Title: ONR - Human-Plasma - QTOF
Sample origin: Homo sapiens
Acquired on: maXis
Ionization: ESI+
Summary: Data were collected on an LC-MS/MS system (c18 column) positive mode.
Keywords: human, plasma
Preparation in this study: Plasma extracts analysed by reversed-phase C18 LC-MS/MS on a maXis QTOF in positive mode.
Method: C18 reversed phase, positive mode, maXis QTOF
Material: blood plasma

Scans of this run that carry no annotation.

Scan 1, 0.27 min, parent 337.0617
Dominant, over 60%	204.0247 279.0565 337.0620
Major, 25 to 60%	132.0036 146.0188 203.0769
Minor, 5 to 25%	138.0531 160.0346 175.0455 178.0089 221.0506 233.0505 247.0649 261.0467

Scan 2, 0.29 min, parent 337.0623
Dominant, over 60%	204.0248 337.0622
Major, 25 to 60%	132.0029 146.0188 178.0089 203.0768 279.0562
Minor, 5 to 25%	138.0524 160.0347 175.0462 217.0558 221.0516 233.0512 261.0469

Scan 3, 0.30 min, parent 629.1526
Dominant, over 60%	337.0623
Minor, 5 to 25%	315.0810 338.0657
Trace, up to 5%	160.0607 203.0769 204.0249 247.0659 279.0562 293.1002 316.0852 339.0668 353.0274

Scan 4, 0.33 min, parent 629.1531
Dominant, over 60%	337.0624
Minor, 5 to 25%	315.0781 331.0443 338.0652
Trace, up to 5%	203.0774 247.0706 287.0616 293.0706 293.0959 332.0517 339.0665 353.0275 375.0126 381.0239

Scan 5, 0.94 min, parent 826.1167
Dominant, over 60%	622.0300
Major, 25 to 60%	188.0707
Minor, 5 to 25%	205.0967 623.0294
Trace, up to 5%	146.0602 189.0737 203.0535 206.0984 249.0602 250.0692 540.0106 621.9410 624.0383 644.0089

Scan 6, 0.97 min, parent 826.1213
Dominant, over 60%	622.0298
Major, 25 to 60%	188.0710
Minor, 5 to 25%	205.0975 623.0303
Trace, up to 5%	146.0608 189.0758 206.0980 249.0615 624.0369

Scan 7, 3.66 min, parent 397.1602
Dominant, over 60%	397.1606
Minor, 5 to 25%	361.1804
Trace, up to 5%	362.1884

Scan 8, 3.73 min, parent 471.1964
Dominant, over 60%	471.1968
Minor, 5 to 25%	435.2204
Trace, up to 5%	108.0419 156.0763 259.1193 311.0789 353.0982 436.2205

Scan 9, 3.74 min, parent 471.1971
Dominant, over 60%	471.1975
Minor, 5 to 25%	435.2224
Trace, up to 5%	108.0415 113.0205 156.0780 183.0982 218.0215 254.1141 259.1189 311.0781 353.0915 436.2209 468.2570 469.1854

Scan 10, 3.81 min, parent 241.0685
Dominant, over 60%	179.0708 193.0859
Major, 25 to 60%	165.0558
Minor, 5 to 25%	91.0560 119.0500 119.0872 121.0636 147.0441 147.0799 151.0365 175.0737 178.0621 194.0909 215.0252

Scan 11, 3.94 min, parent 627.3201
Dominant, over 60%	627.3203
Major, 25 to 60%	624.0345
Minor, 5 to 25%	625.0378
Trace, up to 5%	341.1352 542.0396 569.3077

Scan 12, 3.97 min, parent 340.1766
Dominant, over 60%	123.0812 140.9119

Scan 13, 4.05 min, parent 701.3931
Dominant, over 60%	701.3939
Minor, 5 to 25%	644.0090
Trace, up to 5%	167.0349 645.0148

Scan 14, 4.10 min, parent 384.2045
Dominant, over 60%	384.2041
Minor, 5 to 25%	233.0737 359.1785 381.7009

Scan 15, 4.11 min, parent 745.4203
Dominant, over 60%	745.4193
Trace, up to 5%	145.1011 493.1750 743.3363

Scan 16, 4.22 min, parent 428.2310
Dominant, over 60%	428.2311
Minor, 5 to 25%	177.1119 233.0774 235.1310 251.0820 425.7241
Trace, up to 5%	99.0820 162.0652 262.1255

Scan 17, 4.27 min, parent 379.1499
Dominant, over 60%	379.1496
Trace, up to 5%	343.1733 344.1690

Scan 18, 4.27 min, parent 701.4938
Dominant, over 60%	701.4938
Minor, 5 to 25%	644.0095

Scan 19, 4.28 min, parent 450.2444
Dominant, over 60%	450.2429
Minor, 5 to 25%	447.2380
Trace, up to 5%	221.1496

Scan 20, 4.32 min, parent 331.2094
Dominant, over 60%	331.2102
Minor, 5 to 25%	329.1937
Trace, up to 5%	145.0545 171.1164 212.0954 268.0970

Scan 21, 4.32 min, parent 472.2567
Dominant, over 60%	472.2564
Minor, 5 to 25%	469.2484
Trace, up to 5%	89.0587 221.1391 240.1118 290.2097 469.1652 469.7479 470.2556

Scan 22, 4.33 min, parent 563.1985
Dominant, over 60%	563.1996
Minor, 5 to 25%	527.2217
Trace, up to 5%	345.1883 491.2508 528.2324 529.2211

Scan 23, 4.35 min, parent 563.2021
Dominant, over 60%	563.2006
Minor, 5 to 25%	389.2296 527.2250 529.2244
Trace, up to 5%	345.1897 390.2340 528.2370

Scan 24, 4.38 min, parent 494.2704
Dominant, over 60%	491.1611
Major, 25 to 60%	492.1643 494.2692
Minor, 5 to 25%	455.1831 492.2967
Trace, up to 5%	133.0856 332.2191 333.0627 349.0302 453.1870 454.1949 456.1958 491.2678 491.7600

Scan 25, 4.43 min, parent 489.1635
Dominant, over 60%	489.1617
Minor, 5 to 25%	453.1897
Trace, up to 5%	271.1448 311.2002 351.1059 454.1918 455.1835

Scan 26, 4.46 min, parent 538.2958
Dominant, over 60%	538.2952
Minor, 5 to 25%	209.1167 535.2874
Trace, up to 5%	133.0874 135.0805 177.0349 399.1522 453.2080 535.7891 536.2991

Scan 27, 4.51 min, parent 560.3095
Dominant, over 60%	560.3098
Minor, 5 to 25%	387.2124
Trace, up to 5%	199.0219 557.3013 557.8035

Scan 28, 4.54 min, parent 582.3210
Dominant, over 60%	582.3221
Trace, up to 5%	89.0613 188.1029 558.0038 580.3098

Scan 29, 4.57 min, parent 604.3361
Dominant, over 60%	604.3339
Trace, up to 5%	144.0784 151.0406 400.2250 601.3356

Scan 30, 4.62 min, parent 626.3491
Dominant, over 60%	623.0322
Major, 25 to 60%	624.0327
Minor, 5 to 25%	541.0103 626.3485
Trace, up to 5%	393.9693 394.9694 429.1950 456.9932 477.9900 478.9958 542.0132 558.0253 559.0212 622.0255

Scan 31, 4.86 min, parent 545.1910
Dominant, over 60%	545.1897
Trace, up to 5%	137.0972 325.1786 327.1795 369.1668 387.1809 509.2059 509.2282 510.2227 511.2131 512.2316

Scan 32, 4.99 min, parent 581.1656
Dominant, over 60%	581.1656
Minor, 5 to 25%	271.2045 509.2173 545.1917 547.1882
Trace, up to 5%	216.8604 228.9664 234.8698 238.8817 355.2650 546.1838 578.3326

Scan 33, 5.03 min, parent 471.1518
Dominant, over 60%	471.1527
Minor, 5 to 25%	435.1781
Trace, up to 5%	179.1066 290.2100 399.2026 436.1838 437.1738 454.2473 468.2940

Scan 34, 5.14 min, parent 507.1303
Dominant, over 60%	507.1300
Minor, 5 to 25%	471.1547 473.1502
Trace, up to 5%	149.1318 435.1830 472.1635 505.2979

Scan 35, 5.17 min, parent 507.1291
Dominant, over 60%	507.1305
Minor, 5 to 25%	136.9222 345.1549 445.1581 471.1506 473.1530
Trace, up to 5%	158.9030 162.0217 177.9471 195.9572 360.2641

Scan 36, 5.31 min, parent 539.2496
Dominant, over 60%	163.0755
Major, 25 to 60%	123.0447 149.0591
Minor, 5 to 25%	147.0432 147.0831 164.0795 177.0899 187.0775 189.0564 201.0931 219.0671 317.2087 363.2155 382.2145

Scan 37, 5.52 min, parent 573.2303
Dominant, over 60%	397.1993
Major, 25 to 60%	379.1881 398.2043
Minor, 5 to 25%	380.1902 381.1968 399.2112 573.2350
Trace, up to 5%	401.2396

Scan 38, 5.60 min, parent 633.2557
Dominant, over 60%	299.1395
Major, 25 to 60%	300.1429 633.2555
Minor, 5 to 25%	229.1008 255.1137 285.1273 286.1344 299.1029 327.1369 399.1628 427.1522 429.1651 570.2424
Trace, up to 5%	205.0975

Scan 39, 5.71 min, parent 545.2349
Dominant, over 60%	369.2036
Major, 25 to 60%	370.2056
Minor, 5 to 25%	199.0247 447.2422 453.2545 458.9681 465.2584 505.1962 507.1991 511.2181 545.2359

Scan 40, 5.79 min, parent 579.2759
Dominant, over 60%	403.2447
Major, 25 to 60%	297.1234 385.2363 404.2485
Minor, 5 to 25%	367.2260 386.2397 579.2830
Trace, up to 5%	280.1155 299.1400 368.2326 405.2511 577.3564

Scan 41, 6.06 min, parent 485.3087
Dominant, over 60%	485.3081
Minor, 5 to 25%	483.2918

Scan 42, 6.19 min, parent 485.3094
Dominant, over 60%	485.3099
Minor, 5 to 25%	483.2846
Trace, up to 5%	483.2404

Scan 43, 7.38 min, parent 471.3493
Dominant, over 60%	471.3448
Minor, 5 to 25%	107.0842 119.0842 121.1005 175.1474 177.1647 189.1652 217.1598 235.1688 263.1612 271.2054 317.2127 318.2148 425.3425

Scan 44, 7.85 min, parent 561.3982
Dominant, over 60%	561.3967
Minor, 5 to 25%	173.0623 293.2116 345.2354 505.2826 559.3972

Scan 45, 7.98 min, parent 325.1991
Dominant, over 60%	186.2220
Major, 25 to 60%	323.1454
Minor, 5 to 25%	184.2042 187.2258 269.1352 310.3174

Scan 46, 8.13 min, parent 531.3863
Dominant, over 60%	531.3860
Minor, 5 to 25%	528.3948
Trace, up to 5%	127.0732 493.2867 529.3456

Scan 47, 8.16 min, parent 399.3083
Dominant, over 60%	399.3092
Minor, 5 to 25%	311.2969 343.2217
Trace, up to 5%	122.0690 164.9276 217.1036

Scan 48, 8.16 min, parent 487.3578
Dominant, over 60%	319.1101 375.1726
Major, 25 to 60%	263.0466 376.1754
Minor, 5 to 25%	264.0511 320.1135 377.1815 431.2348 487.3524
Trace, up to 5%	80.9493 211.0955 343.2283 393.1804 432.2425

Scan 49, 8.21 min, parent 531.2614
Dominant, over 60%	531.2610
Trace, up to 5%	197.0789 287.1571 361.2343 362.2359 375.1739 431.2329 529.2728 529.3459

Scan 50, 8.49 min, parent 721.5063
Dominant, over 60%	721.5050
Minor, 5 to 25%	196.8642 197.0811 718.4846

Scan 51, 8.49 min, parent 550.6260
Dominant, over 60%	550.6289
Minor, 5 to 25%	107.0863 547.3943 547.4887 548.4144
Trace, up to 5%	195.0991 513.3500

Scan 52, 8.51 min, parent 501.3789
Dominant, over 60%	501.3768
Trace, up to 5%	95.0860 105.0725 171.1185

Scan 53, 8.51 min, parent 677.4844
Dominant, over 60%	677.4803
Trace, up to 5%	639.9767

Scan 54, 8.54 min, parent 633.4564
Dominant, over 60%	633.4558
Minor, 5 to 25%	343.2248 345.2398
Trace, up to 5%	337.2111 631.4527

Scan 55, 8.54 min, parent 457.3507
Dominant, over 60%	457.3524
Major, 25 to 60%	343.2233
Minor, 5 to 25%	123.0782 344.2330 345.2421
Trace, up to 5%	209.0727

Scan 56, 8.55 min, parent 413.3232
Dominant, over 60%	413.3247
Minor, 5 to 25%	345.2370
Trace, up to 5%	346.2384

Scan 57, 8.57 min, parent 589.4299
Dominant, over 60%	589.4321
Minor, 5 to 25%	123.0432 137.0572 195.0961 197.0786 209.0806 283.1212 285.1341 325.2115 345.2364 472.2851 519.2644 587.3795 587.5455

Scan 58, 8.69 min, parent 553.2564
Dominant, over 60%	550.6295 553.2556
Major, 25 to 60%	551.6348
Trace, up to 5%	179.0670 251.1294 298.3583 373.3138 419.1841 551.3927

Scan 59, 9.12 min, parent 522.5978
Dominant, over 60%	522.5985
Minor, 5 to 25%	381.3005

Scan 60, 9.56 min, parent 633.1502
Dominant, over 60%	633.1508
Minor, 5 to 25%	356.0690 357.0691
Trace, up to 5%	223.0638 225.0601 281.0497 283.0494 285.0123 286.0109 287.0089 299.0644 355.0699 371.1039 373.1010

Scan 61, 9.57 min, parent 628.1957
Dominant, over 60%	355.0709
Major, 25 to 60%	223.0644 285.0113 299.0648 356.0710
Minor, 5 to 25%	224.0643 225.0439 267.0003 268.0049 281.0521 357.0665 359.0335 371.0981 373.0966

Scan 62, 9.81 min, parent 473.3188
Dominant, over 60%	305.1288 361.1939
Major, 25 to 60%	249.0674
Minor, 5 to 25%	181.0853 184.8890 306.1336 362.1961 417.2598 418.2609 471.3445
Trace, up to 5%	82.9457 250.0678 363.1965 419.2555

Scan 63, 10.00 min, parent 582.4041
Dominant, over 60%	582.4022
Minor, 5 to 25%	80.9474 209.0775 255.1223 579.6642
Trace, up to 5%	93.0695 179.1067 184.8911 381.1933 579.5962

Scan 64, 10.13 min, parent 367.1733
Dominant, over 60%	80.9475 123.0430 209.0794 284.2939 365.1487
Major, 25 to 60%	179.1049 210.0892 285.0076

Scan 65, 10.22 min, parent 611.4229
Dominant, over 60%	611.4225
Minor, 5 to 25%	283.2637
Trace, up to 5%	107.9674 115.0740 184.8888 197.0778 207.1024 255.2324 349.1937 355.0770 609.3596

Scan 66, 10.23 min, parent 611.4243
Dominant, over 60%	611.4245
Minor, 5 to 25%	283.2634
Trace, up to 5%	197.0819 223.1290 235.1290 255.2331 285.0083 311.3003 355.0696 356.0726 609.3381 609.4915

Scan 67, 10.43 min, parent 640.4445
Dominant, over 60%	640.4451
Minor, 5 to 25%	283.2628 311.2957
Trace, up to 5%	80.9492 123.0410 181.0835 209.0770 242.8486 284.8135 311.1501 312.3007 637.5244

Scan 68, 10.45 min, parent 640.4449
Dominant, over 60%	640.4444
Minor, 5 to 25%	283.2624 311.2944
Trace, up to 5%	80.9492 123.0402 223.0932 255.1180 267.1305 284.2723 284.8148 312.2983 637.4412 638.6111

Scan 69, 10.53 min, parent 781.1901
Dominant, over 60%	781.1874
Minor, 5 to 25%	355.0668 357.0669 373.1003
Trace, up to 5%	181.0850 223.0645 299.0623 300.0651 301.0606 356.0711 359.0275 372.0999 431.0836 432.0907

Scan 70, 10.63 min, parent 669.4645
Dominant, over 60%	669.4656
Minor, 5 to 25%	123.0413
Trace, up to 5%	181.0842 223.0899 271.1141 284.8143 311.2954 323.1446 385.1842 667.3832

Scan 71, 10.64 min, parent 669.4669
Dominant, over 60%	669.4660
Trace, up to 5%	123.0430 162.9092 197.0801 209.0793 211.0941 237.1495 267.1231 271.1175 284.8141 311.1613 311.2919 312.2972 667.3354

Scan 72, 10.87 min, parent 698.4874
Dominant, over 60%	698.4847
Minor, 5 to 25%	190.9016
Trace, up to 5%	119.0829 123.0421 173.1523 181.0835 197.0786 209.0768 221.1177 223.0912 237.1115 293.1375 363.1723 367.1650

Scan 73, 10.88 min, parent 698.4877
Dominant, over 60%	698.4863
Minor, 5 to 25%	123.0425 190.9015 209.0786
Trace, up to 5%	137.0644 211.0970 223.0941 239.0894 251.1276 307.1540 313.1651 371.1721 491.0262 695.3874

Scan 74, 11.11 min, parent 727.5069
Dominant, over 60%	727.5067
Minor, 5 to 25%	123.0409 365.1908 685.4446
Trace, up to 5%	121.0624 195.0996 197.0822 249.1073 251.0849 255.1256 267.1272 293.1383 345.1497 357.1479

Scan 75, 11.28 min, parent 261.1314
Dominant, over 60%	261.1321
Minor, 5 to 25%	123.0793 210.8853

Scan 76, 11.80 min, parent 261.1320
Dominant, over 60%	261.1313
Minor, 5 to 25%	105.0701 206.1175 259.1145

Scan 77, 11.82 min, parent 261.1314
Dominant, over 60%	261.1316
Minor, 5 to 25%	115.9642 161.0966 179.1059 189.0921 228.8979 259.1157

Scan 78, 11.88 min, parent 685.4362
Dominant, over 60%	685.4356

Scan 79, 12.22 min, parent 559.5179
Dominant, over 60%	559.5188
Minor, 5 to 25%	123.0409
Trace, up to 5%	181.0843 209.0786 223.0949 235.1279 237.1073 253.1383 255.1231 271.1177 311.1492 557.3585 557.4478 557.5024

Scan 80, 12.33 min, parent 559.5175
Dominant, over 60%	559.5177
Minor, 5 to 25%	123.0427 132.9885 181.0867 195.0982
Trace, up to 5%	137.0567 193.0851 211.0932 235.1316 237.1090 283.1144 309.1349 313.1634 557.4231

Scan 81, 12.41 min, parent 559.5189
Dominant, over 60%	559.5179
Minor, 5 to 25%	123.0436 181.0812 193.0824 197.0770 267.1213
Trace, up to 5%	158.9631 162.9986 177.0875 251.1260 255.1216 269.1331 295.1574 557.4326

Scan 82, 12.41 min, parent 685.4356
Dominant, over 60%	685.4336
Minor, 5 to 25%	123.0432 137.0581 181.0835 195.1022 197.0788 221.1171 253.1039 325.1618 329.1604 683.4365 683.6215
Trace, up to 5%	209.0827 235.1278

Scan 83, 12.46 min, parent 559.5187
Dominant, over 60%	559.5181
Minor, 5 to 25%	123.0413 195.0962 197.0775 211.0959 223.0940 237.1128 255.1212 557.4456
Trace, up to 5%	137.0567 161.0209 181.0855 235.1298 557.3826

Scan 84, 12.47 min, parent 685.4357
Dominant, over 60%	685.4332
Minor, 5 to 25%	123.0420 177.0888 179.0681 193.0832 195.1017 197.0798 209.0779 226.9488 237.1175 255.1219 283.1143 683.6053
Trace, up to 5%	683.4335

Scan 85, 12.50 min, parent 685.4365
Dominant, over 60%	685.4342
Minor, 5 to 25%	123.0397 181.0810 193.0837 209.0807 251.1237 253.1079 267.1185 281.1340 295.1573 369.1801 381.1847 683.4304 683.6313

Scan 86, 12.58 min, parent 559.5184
Dominant, over 60%	559.5185
Minor, 5 to 25%	123.0415 181.0846 195.0980 197.0803 295.1576 557.4114
Trace, up to 5%	175.0339 193.0861 251.1237 253.1041 255.1194 311.1449 557.4559

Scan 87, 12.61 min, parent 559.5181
Dominant, over 60%	559.5165
Minor, 5 to 25%	123.0438 137.0573 179.0684 181.0824 195.0996 197.0770 209.0763 237.1086 251.1285 267.1253 557.2922
Trace, up to 5%	195.0622 557.3799

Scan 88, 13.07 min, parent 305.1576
Dominant, over 60%	305.1575
Minor, 5 to 25%	80.9464 184.8911 249.1073 303.1433
Trace, up to 5%	167.9964 193.0820 212.2346

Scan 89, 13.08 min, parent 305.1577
Dominant, over 60%	305.1590
Minor, 5 to 25%	80.9483 91.0548 212.2384 303.1389
Trace, up to 5%	175.1085 249.1021
